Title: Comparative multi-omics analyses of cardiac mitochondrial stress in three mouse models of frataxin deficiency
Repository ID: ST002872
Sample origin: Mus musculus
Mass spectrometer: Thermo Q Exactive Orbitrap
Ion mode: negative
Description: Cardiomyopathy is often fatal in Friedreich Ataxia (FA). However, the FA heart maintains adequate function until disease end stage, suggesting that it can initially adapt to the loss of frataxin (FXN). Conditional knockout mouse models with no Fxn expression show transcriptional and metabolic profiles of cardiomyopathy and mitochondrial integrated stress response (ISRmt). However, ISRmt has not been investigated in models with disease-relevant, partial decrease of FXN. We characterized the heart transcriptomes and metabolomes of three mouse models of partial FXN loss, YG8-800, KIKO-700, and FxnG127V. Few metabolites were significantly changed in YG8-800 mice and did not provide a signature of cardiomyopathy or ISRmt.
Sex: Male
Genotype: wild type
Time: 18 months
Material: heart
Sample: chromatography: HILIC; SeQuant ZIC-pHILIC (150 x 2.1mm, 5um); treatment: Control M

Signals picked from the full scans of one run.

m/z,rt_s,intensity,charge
275.054,582,3.4e4,-
119.039,582,2.0e4,-
181.050,582,1.8e4,-
177.034,584,2.0e4,-
199.134,584,1.7e4,-
105.038,584,1.2e4,-
370.068,585,2.3e4,-
111.045,585,1.7e4,-
152.071,585,1.6e4,-
294.069,586,5.7e4,-
190.018,586,4.4e4,-
163.061,586,3.5e4,-
319.091,586,3.0e4,-
250.145,586,2.7e4,-
206.046,586,1.3e4,-
274.177,587,7.2e4,-
150.001,587,4.8e4,-
154.026,587,4.3e4,-
368.108,587,3.0e4,-
192.051,587,2.9e4,-
109.008,587,2.2e4,-
454.240,587,2.0e4,-
119.025,587,2.0e4,-
173.118,587,1.8e4,-
170.082,587,1.6e4,-
211.039,589,8.8e4,-
292.072,589,7.7e4,-
187.097,589,7.4e4,-
366.108,589,5.3e4,-
436.165,589,4.5e4,-
145.087,589,3.4e4,-
540.216,589,3.2e4,-
211.083,589,2.8e4,-
583.198,589,2.4e4,-
145.041,589,1.9e4,-
294.083,589,1.8e4,-
197.045,589,1.5e4,-
430.147,590,6.8e4,-
310.115,590,6.0e4,-
545.252,590,3.1e4,-
561.217,590,2.6e4,-
197.057,590,2.2e4,-
237.098,590,1.8e4,-
225.061,590,1.8e4,-
213.186,590,1.4e4,-
130.056,591,1.4e5,-
302.101,591,7.0e4,-
138.031,591,5.2e4,-
162.041,591,3.5e4,-
203.104,591,3.1e4,-
228.039,591,2.2e4,-
171.029,591,1.8e4,-
183.066,591,1.7e4,-
272.074,592,7.0e4,-
165.067,592,3.7e4,-
692.286,592,2.6e4,-
114.002,592,2.0e4,-
130.102,594,1.0e5,-
414.170,594,4.2e4,-
113.061,594,3.3e4,-
299.087,594,3.0e4,-
911.441,594,2.5e4,-
304.078,594,2.3e4,-
206.030,595,1.1e5,-
88.063,595,1.1e5,-
103.004,595,9.2e4,-
649.303,595,6.8e4,-
115.051,595,3.8e4,-
254.034,595,3.2e4,-
143.046,595,2.9e4,-
518.233,595,2.6e4,-
281.092,595,2.5e4,-
787.413,595,2.2e4,-
265.104,595,2.1e4,-
171.139,596,4.0e4,-
676.321,596,3.9e4,-
343.122,596,3.7e4,-
238.050,596,3.6e4,-
134.036,596,3.3e4,-
161.057,596,3.2e4,-
141.980,596,3.0e4,-
139.040,596,2.9e4,-
190.026,596,2.9e4,-
114.030,596,2.8e4,-
194.046,596,2.6e4,-
88.046,596,2.6e4,-
154.034,596,1.5e4,-
359.099,597,6.8e4,-
165.030,597,5.1e4,-
220.094,597,4.2e4,-
190.072,597,4.0e4,-
189.040,597,3.5e4,-
173.045,597,3.1e4,-
116.043,597,2.5e4,-
213.015,597,2.0e4,-
189.088,598,1.1e5,-
916.477,598,9.8e4,1
112.046,598,7.8e4,-
559.246,598,4.6e4,-
241.217,598,2.9e4,-
692.313,598,2.8e4,-
341.150,598,2.3e4,-
228.064,600,1.3e5,-
126.020,600,1.0e5,-
212.023,600,3.7e4,-
169.050,600,2.7e4,-
125.044,600,2.3e4,-
115.022,600,1.9e4,-
112.047,601,1.3e5,-
88.018,601,1.2e5,-
262.128,601,6.3e4,-
299.105,601,5.7e4,-
148.033,601,3.9e4,-
121.041,601,3.2e4,-
196.061,601,2.7e4,-
87.927,601,2.5e4,-
263.035,601,2.2e4,-
111.028,601,2.2e4,-
120.035,601,2.0e4,-
198.077,601,2.0e4,-
195.041,601,1.2e4,-
137.986,602,1.4e5,-
118.046,602,4.3e4,-
311.109,602,4.1e4,-
490.220,602,4.0e4,-
180.041,602,3.6e4,-
378.104,602,3.1e4,-
123.028,602,3.1e4,-
158.057,602,2.7e4,-
172.061,602,2.7e4,-
144.038,602,2.5e4,-
166.062,602,2.3e4,-
89.037,603,1.2e5,-
174.041,603,6.1e4,-
89.047,603,5.9e4,-
97.028,603,4.9e4,-
125.900,603,3.5e4,-
234.098,603,2.8e4,-
119.025,603,2.0e4,-
90.044,604,1.4e5,-
145.062,604,9.8e4,-
118.055,604,7.7e4,-
112.084,604,6.5e4,-
249.120,604,5.9e4,-
88.045,604,4.8e4,-
176.046,604,3.3e4,-
113.026,604,1.7e4,-
154.055,605,7.0e4,-
177.032,605,3.1e4,-
216.087,605,2.8e4,-
187.061,605,2.2e4,-
154.112,605,2.1e4,-
98.007,607,1.1e5,-
88.044,607,9.1e4,-
132.030,607,8.8e4,-
310.078,607,5.8e4,-
177.030,607,3.9e4,-
96.020,607,3.8e4,-
292.067,607,3.2e4,-
176.057,607,2.9e4,-
149.035,607,2.5e4,-
127.076,607,2.1e4,-
144.045,607,2.0e4,-
72.009,608,1.3e5,-
209.066,608,7.0e4,-
690.315,608,6.0e4,-
108.020,608,5.5e4,-
306.100,608,4.1e4,-
119.048,608,3.9e4,-
241.092,608,3.8e4,-
202.083,608,3.2e4,-
159.041,608,3.2e4,-
140.072,608,3.0e4,-
136.051,608,2.8e4,-
206.067,608,2.8e4,-
108.996,608,2.1e4,-
155.059,609,1.4e5,-
72.993,609,1.3e5,-
260.114,609,1.2e5,-
112.048,609,1.2e5,-
169.007,609,1.2e5,-
309.131,609,1.0e5,-
366.108,609,7.1e4,-
94.030,609,5.7e4,-
115.015,609,4.7e4,-
215.039,609,4.5e4,-
142.014,609,3.7e4,-
291.167,609,3.3e4,-
190.018,609,2.8e4,-
150.042,609,2.8e4,-
148.015,609,2.7e4,-
225.062,609,2.6e4,-
172.025,609,2.3e4,-
163.051,609,2.2e4,-
154.993,609,2.2e4,-
146.013,609,1.9e4,-
175.051,609,1.9e4,-
168.066,609,1.7e4,-
268.103,610,5.4e4,-
130.042,610,5.0e4,-
436.164,610,3.5e4,-
164.994,610,2.7e4,-
204.030,610,2.6e4,-
315.093,610,2.4e4,-
175.025,610,2.0e4,-
170.043,612,9.5e4,-
178.072,612,9.3e4,-
112.082,612,6.1e4,-
264.058,612,4.4e4,-
110.072,612,2.8e4,-
110.001,612,2.6e4,-
97.004,612,2.3e4,-
158.127,612,2.1e4,-
243.062,612,2.1e4,-
201.077,612,1.7e4,-
307.113,613,1.4e5,-
226.039,613,1.2e5,-
71.014,613,8.4e4,-
167.013,613,6.8e4,-
271.102,613,6.4e4,-
246.029,613,4.8e4,-
237.124,613,4.8e4,-
154.018,613,4.7e4,-
98.967,613,4.5e4,-
217.057,613,4.2e4,-
331.113,613,4.0e4,-
221.066,613,3.8e4,-
381.132,613,3.3e4,-
118.005,613,1.9e4,-
168.041,613,1.6e4,-
122.976,614,1.3e5,-
161.009,614,6.5e4,-
140.986,614,6.1e4,-
239.040,614,5.9e4,-
166.018,614,5.6e4,-
150.000,614,4.1e4,-
170.997,614,4.0e4,-
191.067,614,3.6e4,-
89.028,614,3.3e4,-
239.140,614,3.1e4,-
294.993,614,2.6e4,-
109.000,614,2.4e4,-
119.030,614,2.1e4,-
211.036,614,2.1e4,-
162.056,614,1.7e4,-
254.015,615,9.4e4,-
145.014,615,9.1e4,-
261.064,615,7.1e4,-
149.045,615,6.5e4,-
228.993,615,6.3e4,-
180.059,615,5.7e4,-
161.057,615,5.4e4,-
151.018,615,5.1e4,-
192.023,615,5.1e4,-
212.021,615,5.0e4,-
160.061,615,4.8e4,-
100.961,615,4.0e4,-
398.094,615,3.8e4,-
236.065,615,3.4e4,-
230.052,615,3.3e4,-
185.118,615,3.0e4,-
160.025,615,3.0e4,-
236.005,615,2.5e4,-
149.010,615,2.3e4,-
160.040,615,2.2e4,-
168.005,615,1.9e4,-
83.014,615,1.9e4,-
146.966,616,7.9e4,-
116.928,616,7.4e4,-
218.006,616,4.8e4,-
327.046,616,3.7e4,-
116.972,616,2.9e4,-
294.083,616,2.6e4,-
87.045,616,2.5e4,-
192.958,616,2.4e4,-
208.985,618,1.4e5,-
190.014,618,8.3e4,-
392.040,618,6.2e4,-
138.031,618,5.5e4,-
301.058,618,4.2e4,-
88.012,618,2.3e4,-
213.186,618,1.8e4,-
149.035,618,1.7e4,-
304.071,619,1.3e5,-
370.057,619,9.7e4,-
182.032,619,8.8e4,-
279.077,619,8.5e4,-
174.992,619,5.5e4,-
413.071,619,4.9e4,-
273.000,619,4.8e4,-
127.999,619,4.2e4,-
155.071,619,3.0e4,-
241.217,619,2.2e4,-
125.900,619,2.2e4,-
97.029,619,1.9e4,-
250.145,619,1.8e4,-
137.967,619,1.8e4,-
284.267,619,1.8e4,-
211.001,619,1.7e4,-
163.051,619,1.7e4,-
521.033,620,1.4e5,-
335.049,620,9.3e4,-
323.079,620,7.9e4,-
125.047,620,4.5e4,-
230.016,620,4.4e4,-
150.001,620,4.0e4,-
202.108,620,3.5e4,-
113.061,620,3.1e4,-
396.018,620,2.8e4,-
194.046,620,2.7e4,-
153.056,620,2.2e4,-
303.058,621,7.6e4,-
191.056,621,6.6e4,-
646.048,621,6.5e4,-
771.061,621,5.4e4,-
136.891,621,5.0e4,-
152.046,621,4.9e4,-
164.000,621,3.4e4,-
227.201,621,3.4e4,-
291.027,621,3.3e4,-
316.034,621,3.3e4,-
148.040,621,3.1e4,-
181.062,621,2.9e4,-
133.041,621,2.9e4,-
260.044,621,2.8e4,-
123.045,621,2.5e4,-
190.051,621,2.3e4,-
279.053,623,6.5e4,-
167.046,623,5.9e4,-
128.046,623,5.5e4,-
173.082,623,4.6e4,-
126.056,623,4.6e4,-
127.034,623,4.6e4,-
256.236,623,2.8e4,-
394.102,623,2.8e4,-
335.095,623,2.6e4,-
122.033,624,5.8e4,-
109.016,624,4.2e4,-
162.077,624,3.2e4,-
202.072,624,2.9e4,-
281.996,625,1.2e5,-
140.046,625,8.4e4,-
346.990,625,6.4e4,-
89.027,626,7.5e4,-
266.019,626,7.1e4,-
149.024,626,6.0e4,-
182.046,626,6.0e4,-
166.014,626,5.4e4,-
129.030,627,6.6e4,-
876.590,627,6.2e4,-
111.947,627,3.3e4,-
97.124,627,2.5e4,-
128.007,628,1.1e5,-
123.673,628,1.1e5,-
249.127,630,8.9e4,-
813.086,630,8.2e4,2
81.953,630,7.9e4,-
154.051,630,7.2e4,-
79.955,630,5.6e4,-
119.037,630,4.0e4,-
999.608,631,1.3e5,-
253.013,631,9.7e4,-
812.088,631,9.5e4,-
167.035,631,9.0e4,-
135.050,631,8.5e4,-
376.032,631,3.9e4,-
937.101,632,1.4e5,1
216.013,632,9.8e4,-
185.082,632,8.5e4,-
86.025,632,7.6e4,-
93.972,632,7.2e4,-
83.234,632,3.9e4,-
83.233,632,2.4e4,-
125.998,633,1.4e5,-
938.599,633,9.4e4,-
503.043,633,9.0e4,-
128.002,633,7.7e4,-
753.073,633,7.6e4,-
138.031,633,6.7e4,-
97.125,633,2.8e4,-
111.045,633,2.5e4,-
628.058,634,6.8e4,-
101.072,634,6.2e4,-
253.022,634,6.0e4,-
875.593,635,1.3e5,-
139.003,635,6.9e4,-
107.025,635,5.5e4,-
128.047,635,5.0e4,-
808.117,635,4.3e4,-
107.996,637,1.2e5,-
292.058,637,1.1e5,-
415.102,637,1.0e5,-
157.050,637,1.0e5,-
256.049,637,7.5e4,-
112.020,637,5.5e4,-
117.021,637,3.2e4,-
507.089,637,2.9e4,-
382.074,638,5.6e4,-
939.099,638,5.3e4,-
290.088,638,2.9e4,-
